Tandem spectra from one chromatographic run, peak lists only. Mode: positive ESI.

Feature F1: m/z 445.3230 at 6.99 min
m=195.1232;h=59
m=171.1216;h=44
m=157.1055;h=41
m=155.0914;h=40
m=151.0826;h=41
m=145.1079;h=100
m=143.0918;h=59
m=133.1068;h=41
m=131.0905;h=74
m=119.0919;h=60
m=117.0744;h=42
m=105.0752;h=99
m=93.0750;h=56
m=91.0590;h=64

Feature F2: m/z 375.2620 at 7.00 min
m=375.2631;h=100
m=305.9922;h=5
m=292.9872;h=4
m=249.1186;h=15
m=240.9724;h=3
m=220.9885;h=6
m=193.1307;h=3
m=187.0645;h=2
m=165.9724;h=2
m=128.0654;h=2
m=127.0408;h=4
m=127.0066;h=3
m=110.0225;h=5
m=105.0728;h=3

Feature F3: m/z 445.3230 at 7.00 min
m=185.1381;h=52
m=183.1235;h=59
m=171.1232;h=49
m=169.1075;h=69
m=151.0809;h=75
m=145.1076;h=95
m=143.0913;h=66
m=133.1056;h=52
m=131.0885;h=60
m=119.0886;h=67
m=107.0905;h=48
m=105.0748;h=100
m=93.0747;h=73
m=91.0583;h=85

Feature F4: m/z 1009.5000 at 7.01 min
m=1009.4998;h=100

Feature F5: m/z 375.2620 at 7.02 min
m=375.2626;h=100
m=292.9879;h=2
m=290.1601;h=3
m=289.1447;h=2
m=271.0917;h=4
m=250.1224;h=4
m=249.1315;h=3
m=249.1178;h=19
m=230.2530;h=2
m=208.9981;h=3
m=187.0815;h=3
m=111.0495;h=3
m=67.0150;h=4
m=53.0012;h=4

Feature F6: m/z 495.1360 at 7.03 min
m=431.1193;h=5
m=394.0790;h=4
m=378.0674;h=9
m=377.0753;h=14
m=376.0726;h=100
m=334.0285;h=4
m=305.9925;h=14
m=294.9829;h=3
m=293.9875;h=11
m=292.9827;h=22
m=291.9772;h=4
m=252.9635;h=5

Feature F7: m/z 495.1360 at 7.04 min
m=378.0728;h=12
m=377.0743;h=19
m=376.0734;h=100
m=334.0248;h=6
m=320.0089;h=3
m=306.9959;h=5
m=305.9918;h=16
m=294.9841;h=4
m=293.9861;h=11
m=292.9852;h=24
m=291.9776;h=8
m=252.9647;h=6
m=251.9554;h=3
m=250.9506;h=3

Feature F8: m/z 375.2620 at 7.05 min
m=375.2605;h=100
m=305.9934;h=12
m=303.1770;h=4
m=292.9819;h=12
m=279.2161;h=5
m=268.8755;h=5
m=252.9683;h=9
m=250.1186;h=7
m=249.1160;h=14
m=243.9820;h=6
m=220.9881;h=6
m=180.0890;h=6
m=119.0925;h=5
m=84.0579;h=4

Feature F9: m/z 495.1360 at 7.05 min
m=431.1108;h=4
m=394.0860;h=4
m=378.0711;h=9
m=377.0731;h=16
m=376.0728;h=100
m=334.0224;h=6
m=320.0044;h=7
m=309.0675;h=3
m=305.9911;h=23
m=293.9906;h=9
m=292.9836;h=24
m=291.9785;h=6
m=252.9645;h=3
m=251.9596;h=4

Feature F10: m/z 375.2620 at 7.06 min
m=375.2612;h=100
m=306.9947;h=5
m=305.9948;h=19
m=293.9785;h=8
m=292.9839;h=26
m=279.9843;h=8
m=275.1872;h=12
m=254.9548;h=30
m=252.9664;h=8
m=251.9647;h=5
m=232.0194;h=8
m=141.9835;h=5
m=123.0461;h=5
m=83.0167;h=6

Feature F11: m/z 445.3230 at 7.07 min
m=195.1243;h=32
m=183.1222;h=37
m=171.1219;h=33
m=155.0905;h=36
m=145.1071;h=73
m=143.0897;h=51
m=133.1060;h=45
m=131.0889;h=42
m=129.0761;h=32
m=119.0909;h=51
m=105.0742;h=100
m=95.0880;h=32
m=93.0739;h=63
m=91.0594;h=65

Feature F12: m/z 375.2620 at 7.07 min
m=375.2621;h=100
m=331.1904;h=10
m=305.9900;h=8
m=305.3094;h=7
m=263.9762;h=26
m=251.9641;h=8
m=220.9840;h=11
m=209.1287;h=24
m=206.1192;h=7
m=159.0450;h=10
m=142.0840;h=8
m=105.0772;h=8
m=95.0865;h=10
m=93.0749;h=12

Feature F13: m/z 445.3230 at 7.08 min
m=195.1195;h=47
m=183.1248;h=43
m=171.1239;h=42
m=169.1092;h=41
m=155.0921;h=39
m=145.1068;h=85
m=143.0917;h=62
m=133.1064;h=43
m=131.0912;h=78
m=119.0905;h=48
m=107.0903;h=58
m=105.0751;h=100
m=93.0754;h=66
m=91.0585;h=82

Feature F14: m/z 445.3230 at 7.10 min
m=185.1356;h=37
m=183.1254;h=42
m=169.1082;h=38
m=157.1055;h=43
m=155.0904;h=43
m=145.1073;h=93
m=131.0907;h=38
m=119.0920;h=52
m=117.0739;h=39
m=107.0893;h=44
m=105.0743;h=100
m=93.0744;h=43
m=91.0574;h=58
m=79.0581;h=39

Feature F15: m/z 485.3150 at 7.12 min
m=485.3203;h=75
m=418.1348;h=38
m=367.4151;h=59
m=305.2032;h=28
m=245.1016;h=46
m=241.9371;h=31
m=209.1374;h=49
m=201.1302;h=100
m=162.0737;h=38
m=159.1114;h=29
m=135.1563;h=36
m=107.0538;h=58
m=93.0740;h=35
m=86.1025;h=96

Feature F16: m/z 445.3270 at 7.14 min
m=197.1397;h=48
m=183.1227;h=51
m=181.1088;h=57
m=169.1082;h=69
m=157.1092;h=66
m=145.1066;h=98
m=143.0911;h=57
m=133.1075;h=64
m=131.0903;h=61
m=119.0888;h=72
m=107.0932;h=48
m=105.0749;h=100
m=93.0743;h=58
m=91.0582;h=58

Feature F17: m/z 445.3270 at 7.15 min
m=235.1556;h=37
m=171.1223;h=52
m=159.1202;h=37
m=157.1080;h=43
m=155.0917;h=51
m=145.1061;h=100
m=143.0912;h=54
m=133.1068;h=39
m=131.0911;h=73
m=119.0921;h=41
m=117.0747;h=55
m=105.0747;h=95
m=93.0745;h=86
m=91.0585;h=42

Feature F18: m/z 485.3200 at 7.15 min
m=485.3205;h=94
m=443.2279;h=27
m=407.7945;h=50
m=356.0495;h=26
m=293.9907;h=31
m=250.9535;h=30
m=199.1859;h=90
m=154.1613;h=37
m=121.1087;h=25
m=113.1135;h=26
m=109.0999;h=26
m=89.0644;h=29
m=86.0996;h=100
m=84.0477;h=44

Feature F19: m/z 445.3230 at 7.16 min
m=209.1408;h=47
m=171.1223;h=61
m=169.1077;h=41
m=157.1065;h=59
m=155.0901;h=43
m=145.1066;h=87
m=143.0893;h=59
m=133.1068;h=48
m=131.0910;h=78
m=119.0890;h=43
m=107.0907;h=62
m=105.0741;h=100
m=93.0743;h=51
m=91.0582;h=64

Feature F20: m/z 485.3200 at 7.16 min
m=458.7579;h=56
m=433.1479;h=62
m=421.8179;h=59
m=395.2069;h=93
m=378.2960;h=77
m=376.0822;h=85
m=357.2198;h=49
m=229.1232;h=49
m=220.1371;h=54
m=216.0944;h=61
m=209.1162;h=77
m=199.1822;h=54
m=189.0567;h=100
m=144.1011;h=48

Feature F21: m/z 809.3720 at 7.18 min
m=809.3687;h=100
m=751.3514;h=4
m=750.3518;h=26
m=749.3467;h=74

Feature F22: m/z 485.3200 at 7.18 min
m=425.8116;h=58
m=371.2270;h=74
m=252.0564;h=69
m=251.1728;h=60
m=243.1335;h=97
m=241.2042;h=85
m=231.1557;h=54
m=221.0132;h=100
m=151.0451;h=71
m=131.1030;h=75
m=127.1045;h=54
m=107.0908;h=75
m=107.0835;h=62
m=104.0640;h=66

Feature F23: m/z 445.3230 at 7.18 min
m=207.1252;h=34
m=197.1404;h=41
m=195.1260;h=42
m=173.1387;h=38
m=171.1221;h=41
m=145.1046;h=86
m=143.0894;h=64
m=133.1050;h=44
m=131.0918;h=67
m=119.0896;h=57
m=107.0915;h=40
m=105.0742;h=100
m=93.0735;h=54
m=91.0593;h=63

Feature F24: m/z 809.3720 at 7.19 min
m=809.3719;h=100
m=751.3621;h=6
m=750.3516;h=25
m=749.3490;h=75
m=135.0860;h=4
m=117.0572;h=3

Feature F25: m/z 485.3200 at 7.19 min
m=441.3140;h=43
m=416.8221;h=32
m=397.8440;h=32
m=386.3033;h=39
m=375.0964;h=32
m=286.2037;h=61
m=284.7918;h=100
m=227.1074;h=63
m=224.1383;h=34
m=197.0472;h=36
m=124.0234;h=31
m=109.1019;h=32
m=86.1031;h=56
m=84.0413;h=43

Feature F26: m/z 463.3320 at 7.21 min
m=197.1383;h=64
m=185.1379;h=80
m=171.1237;h=52
m=159.1234;h=80
m=157.1076;h=54
m=145.1064;h=100
m=143.0901;h=87
m=133.1075;h=54
m=119.0900;h=82
m=117.0756;h=65
m=105.0744;h=100
m=95.0892;h=78
m=93.0739;h=71
m=91.0584;h=92

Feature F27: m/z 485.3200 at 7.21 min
m=485.3203;h=100
m=445.7961;h=39
m=443.3312;h=81
m=401.1523;h=89
m=372.2271;h=52
m=319.2467;h=42
m=318.3215;h=97
m=259.1982;h=39
m=201.1323;h=39
m=199.2019;h=63
m=198.9255;h=42
m=105.0765;h=89
m=102.0979;h=39
m=93.0756;h=65

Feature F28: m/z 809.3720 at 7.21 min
m=809.3746;h=100
m=755.3138;h=2
m=751.3291;h=4
m=750.3469;h=28
m=749.3477;h=69
m=698.9003;h=4
m=636.2892;h=5
m=457.2508;h=3
m=173.1027;h=2
m=136.0893;h=3
m=135.0842;h=6
m=117.0570;h=6

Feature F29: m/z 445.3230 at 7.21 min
m=195.1239;h=63
m=169.1086;h=49
m=157.1074;h=50
m=155.0910;h=70
m=145.1077;h=100
m=143.0905;h=78
m=133.1053;h=50
m=131.0905;h=59
m=121.1056;h=44
m=119.0900;h=74
m=105.0746;h=89
m=95.0905;h=46
m=93.0743;h=48
m=91.0581;h=82

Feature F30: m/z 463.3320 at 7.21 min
m=197.1402;h=51
m=183.1244;h=100
m=171.1259;h=55
m=157.1067;h=74
m=155.0902;h=44
m=145.1049;h=84
m=143.0913;h=69
m=133.1056;h=52
m=131.0927;h=64
m=129.0753;h=42
m=119.0920;h=61
m=105.0746;h=98
m=93.0752;h=78
m=91.0588;h=43
